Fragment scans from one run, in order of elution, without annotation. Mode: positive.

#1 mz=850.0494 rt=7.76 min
179.0851 2
184.0739 21
214.1727 2
239.2283 2
299.2597 3
314.2066 3
328.7050 3
343.1998 3
429.3342 2
510.3494 3
513.2794 3
515.1606 3
549.4871 6
563.5087 3
650.4783 2
711.4271 3
737.9991 3
787.4652 3
788.5085 3
808.0020 100
808.9998 12
812.4279 2

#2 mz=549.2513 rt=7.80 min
183.1037 3
185.1302 4
193.1198 5
257.1216 4
271.1031 3
282.1490 3
377.2327 3
405.3053 3
433.2162 3
449.2362 5
461.1947 6
493.2659 4
494.2802 5
513.3027 3
519.1880 7
521.2531 53
522.2570 12
533.2596 3
534.2438 6
545.9555 3
546.4859 4
549.2514 100

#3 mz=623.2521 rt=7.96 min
213.1640 10
477.2223 19
478.2349 12
491.2070 78
492.2368 21
493.2142 11
493.2580 11
502.2352 14
503.2290 13
535.2476 11
536.2416 100
537.2418 80
547.2321 22
551.2740 19
563.2291 50
564.2454 21
565.2554 14
579.2536 17
597.2625 11
621.2677 15
621.4460 9
623.2491 64

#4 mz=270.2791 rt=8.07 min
172.0713 7
185.1343 16
214.2183 9
270.2818 100

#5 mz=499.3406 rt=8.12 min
196.1340 12
197.1288 10
210.9684 9
211.1632 9
227.1865 11
229.0892 12
233.0989 10
240.1136 11
245.1621 8
275.2685 9
285.2621 12
318.1499 8
360.1206 10
372.1725 7
385.3067 24
437.3072 12
438.2954 9
443.3161 9
458.3997 12
463.3585 8
483.3360 11
499.3406 100

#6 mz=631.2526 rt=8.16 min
186.1178 9
203.1068 10
208.9296 10
220.2137 9
266.0789 11
300.0502 9
335.1670 12
348.2036 12
399.2724 9
411.2997 9
467.3421 11
511.2455 19
515.2303 14
537.2247 100
538.2317 58
538.3508 10
555.2321 40
572.2429 17
581.2122 24
582.2220 34
587.2600 29
588.2638 16

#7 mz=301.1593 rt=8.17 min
169.0481 6
176.0541 4
177.0741 9
180.0966 7
181.0651 14
194.0724 8
195.0775 17
195.1250 6
201.1220 9
203.0863 6
208.0903 5
213.1881 6
220.1366 9
223.1132 100
223.2692 10
224.1148 34
225.8673 3
260.1370 6
285.2206 7
286.1776 7
299.1201 4

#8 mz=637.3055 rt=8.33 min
239.0463 4
337.0251 20
338.0259 4
393.0857 31
394.0906 3
469.1180 7
493.2591 4
525.1790 45
526.1826 13
527.1952 3
547.2385 2
550.2560 8
551.2632 9
552.2718 29
553.2761 6
561.2527 3
579.2592 3
581.2421 100
582.2463 34
583.2496 6
607.2571 5
637.3035 10

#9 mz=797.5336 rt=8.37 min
173.0906 6
184.0739 56
195.0044 100
201.1621 8
223.0815 15
250.1735 7
279.2668 6
294.1102 7
366.1328 8
501.2547 7
596.4746 9
603.5319 25
604.5366 19
625.5129 9
626.5146 7
688.4672 6
735.4637 7
761.5535 7
778.5420 8
779.5422 11
795.5255 12
797.5300 21

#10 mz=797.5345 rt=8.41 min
184.0742 100
185.0756 21
195.0035 80
200.1510 8
227.1770 7
283.1701 7
326.2671 6
443.3010 7
482.3398 6
516.3036 8
603.5430 18
604.5364 35
605.5352 10
643.5480 9
736.4800 8
778.5464 19
779.5426 11
780.5573 7
793.5668 8
795.5213 7
795.6295 10
797.5345 18

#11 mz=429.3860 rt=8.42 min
175.1118 26
183.1197 28
201.1645 22
203.1379 25
229.1797 18
232.2140 25
240.1775 21
241.1942 19
243.2101 34
252.1978 21
254.1943 19
271.2054 31
281.2291 19
295.2474 37
310.2658 21
312.2679 18
313.2516 35
314.2627 41
392.2482 18
393.3508 100
411.3583 85
412.3655 30

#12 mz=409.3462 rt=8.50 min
173.0990 60
175.1154 20
177.0895 24
183.1161 24
191.1115 100
193.0440 14
197.1341 23
203.1398 17
203.1797 30
205.1604 23
213.1718 15
231.2034 19
246.9582 18
249.1660 17
266.1729 16
282.1755 15
309.2338 19
335.2730 23
370.0645 14
393.3098 24
407.2446 17
409.3421 30

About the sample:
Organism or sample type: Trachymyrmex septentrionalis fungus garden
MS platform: maXis
Method: C18 reversed phase, ESI, maXis Q-TOF
Extract: dichloromethane/methanol
Material: fungus garden
Dataset: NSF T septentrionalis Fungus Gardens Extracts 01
